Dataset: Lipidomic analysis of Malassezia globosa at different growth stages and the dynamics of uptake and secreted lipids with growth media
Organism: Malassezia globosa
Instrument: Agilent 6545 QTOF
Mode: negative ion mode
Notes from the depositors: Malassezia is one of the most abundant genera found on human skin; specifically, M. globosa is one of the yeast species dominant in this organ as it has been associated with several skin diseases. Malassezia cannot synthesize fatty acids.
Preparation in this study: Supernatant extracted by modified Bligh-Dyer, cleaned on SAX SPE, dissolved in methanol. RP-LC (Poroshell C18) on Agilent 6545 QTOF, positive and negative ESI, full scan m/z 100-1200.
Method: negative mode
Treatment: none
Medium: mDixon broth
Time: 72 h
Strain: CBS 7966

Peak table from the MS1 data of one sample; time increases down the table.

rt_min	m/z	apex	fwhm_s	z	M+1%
23.88	204.056	1.0e3	10	-	-
23.88	335.013	1.0e3	7	-	-
23.88	217.051	9.7e2	3	-	-
23.89	813.600	1.1e3	11	1	45
23.89	503.317	9.3e2	2	-	-
23.89	457.318	1.6e3	3	-	-
23.89	1955.474	1.2e3	4	1	75
23.90	218.031	1.1e3	4	-	-
23.91	312.174	1.0e3	2	-	-
23.91	146.012	9.8e2	6	-	-
23.91	502.325	9.3e2	2	-	-
23.93	471.334	1.0e3	13	-	-
23.94	340.205	1.1e3	5	-	-
23.94	241.058	9.3e2	4	-	-
23.95	1971.501	1.2e3	4	1	156
23.97	415.315	1.8e3	3	-	-
23.97	1927.495	1.4e3	4	1	156
23.97	157.013	1.2e3	4	-	-
23.97	104.000	1.4e3	1	-	-
23.99	487.363	1.7e3	3	1	42
23.99	326.189	1.4e3	10	-	-
24.00	543.317	1.2e3	11	-	-
24.04	531.318	2.0e3	15	-	-
24.04	118.899	9.8e2	13	-	-
24.04	557.369	9.6e2	16	-	-
24.04	490.317	9.2e2	15	-	-
24.05	756.628	1.3e3	13	-	-
24.05	486.357	9.5e2	5	-	-
24.06	177.002	1.0e3	16	-	-
24.07	516.324	1.9e3	12	-	-
24.07	175.873	1.2e3	1	-	-
24.07	462.314	1.1e3	11	1	44
24.07	257.937	1.1e3	19	-	-
24.08	166.042	1.8e3	4	-	-
24.08	240.061	2.3e3	4	-	-
24.08	241.059	2.1e3	4	-	-
24.08	1242.773	1.3e3	3	2	93
24.09	755.626	1.7e3	18	-	-
24.10	559.317	1.1e3	21	-	-
24.10	102.005	1.0e3	6	-	-
